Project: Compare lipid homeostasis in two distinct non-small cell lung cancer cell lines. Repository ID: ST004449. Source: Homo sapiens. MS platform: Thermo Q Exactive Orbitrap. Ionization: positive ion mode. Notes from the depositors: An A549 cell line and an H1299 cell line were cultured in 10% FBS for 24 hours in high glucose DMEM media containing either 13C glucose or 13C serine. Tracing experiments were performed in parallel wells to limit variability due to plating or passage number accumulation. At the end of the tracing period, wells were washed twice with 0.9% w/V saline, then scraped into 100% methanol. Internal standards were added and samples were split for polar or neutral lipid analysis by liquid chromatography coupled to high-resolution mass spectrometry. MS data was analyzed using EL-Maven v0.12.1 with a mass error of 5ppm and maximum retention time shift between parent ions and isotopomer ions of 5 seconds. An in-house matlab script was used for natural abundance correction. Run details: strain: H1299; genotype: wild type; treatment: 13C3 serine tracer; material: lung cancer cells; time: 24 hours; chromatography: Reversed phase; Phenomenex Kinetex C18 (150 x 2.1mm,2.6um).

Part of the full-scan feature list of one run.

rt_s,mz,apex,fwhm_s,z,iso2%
22,399.2501,1.9e5,2,1,-
56,300.0774,2.1e5,61,-,-
57,282.0535,1.9e5,55,-,-
59,299.0770,1.6e6,63,-,-
61,329.0062,4.1e5,2,-,-
62,452.3216,2.4e5,3,1,-
84,344.0585,6.1e5,4,1,-
84,327.0795,4.2e5,4,1,-
85,615.1654,1.5e6,6,1,30
86,307.5855,3.6e5,7,-,-
86,305.0979,2.7e5,5,1,-
86,298.0854,2.3e5,10,-,-
86,608.0885,1.4e6,7,1,6
86,405.0090,1.3e6,7,1,3
86,613.1588,1.3e6,6,1,10
86,322.0764,5.3e5,6,1,-
86,470.1434,4.5e5,4,1,-
86,472.1500,2.1e5,4,1,-
87,452.3213,2.4e5,32,1,-
87,444.1705,1.8e5,4,1,-
87,292.1022,1.7e5,5,-,-
87,426.1600,1.7e5,3,1,-
87,584.0883,1.6e5,6,-,-
87,307.0836,1.0e6,6,-,-
87,664.1158,7.0e5,7,1,53
87,635.1405,3.1e5,11,-,-
87,311.0896,1.8e5,6,-,-
87,471.1815,1.6e5,4,1,-
88,346.0464,4.3e5,3,1,-
88,637.1473,4.0e5,10,1,33
88,308.5878,2.9e5,7,1,-
88,475.1530,2.5e5,3,1,-
88,332.5613,2.5e5,5,2,-
88,348.0531,2.4e5,5,-,-
88,471.2179,2.1e5,3,1,-
88,274.0919,2.0e5,7,1,-
88,493.1634,1.6e5,3,-,-
88,314.0840,3.8e5,12,-,-
88,668.1280,2.3e5,6,1,-
88,309.1644,1.5e5,5,-,-
89,310.0877,7.2e5,5,-,-
89,333.5645,1.6e5,5,2,-
89,448.1422,2.6e5,8,1,-
89,667.1248,1.8e5,7,-,-
90,630.0701,1.1e6,5,1,4
90,589.0437,3.4e5,6,1,-
90,262.9811,2.8e5,6,-,-
90,273.1077,7.3e5,8,-,-
90,426.9910,2.3e5,7,-,-
90,337.1711,2.0e5,11,-,-
90,334.0750,1.9e5,8,-,-
90,342.1389,1.9e5,8,-,-
91,537.1943,3.9e5,5,1,-
91,344.9840,3.4e5,8,-,-
91,611.0255,3.3e5,7,1,-
91,441.1756,2.3e5,5,-,-
91,328.1056,2.2e5,10,-,-
91,565.0534,2.0e5,7,1,-
91,326.1229,1.9e5,7,-,-
91,686.0973,1.8e5,5,1,58
91,564.0497,1.6e5,4,-,-
91,652.0519,7.3e5,7,1,7
91,335.0944,5.5e5,26,1,-
91,261.2894,2.3e5,8,-,-
92,375.0398,5.6e5,16,-,-
92,659.1290,1.8e5,6,-,-
92,383.0408,1.7e5,5,-,-
92,674.0339,4.3e5,8,1,-
92,396.0087,2.8e5,12,-,-
92,435.9986,2.5e5,20,-,-
92,681.1112,2.2e5,6,-,-
92,633.0075,1.8e5,6,-,-
92,679.1040,1.6e5,6,-,-
92,310.1488,1.6e5,7,-,-
93,280.1384,1.3e6,9,-,-
93,431.9951,1.2e6,16,-,-
93,331.1107,8.9e5,19,-,-
93,331.9201,4.4e5,16,-,-
93,547.9121,4.2e5,10,-,-
93,433.9920,3.8e5,14,-,-
93,455.9643,3.8e5,9,-,-
93,491.9600,3.6e5,8,-,-
93,453.9672,2.9e5,10,-,-
93,493.9570,2.9e5,9,-,-
93,492.8449,2.1e5,5,-,-
93,731.9924,1.6e5,5,-,-
93,262.1280,1.5e6,9,1,-
93,365.1050,1.1e6,22,1,-
93,491.9508,4.2e5,12,-,-
93,344.1335,3.8e5,9,-,-
93,449.8342,3.5e5,10,-,-
93,605.8710,2.9e5,18,-,-
93,607.8673,2.9e5,15,-,-
93,343.8612,2.6e5,12,-,-
93,391.8756,2.0e5,6,-,-
93,339.9019,1.9e5,9,-,-
94,338.0502,1.3e6,28,-,-
94,312.7818,9.5e5,11,-,-
94,329.9231,7.3e5,15,-,-
94,387.8815,5.9e5,14,-,-
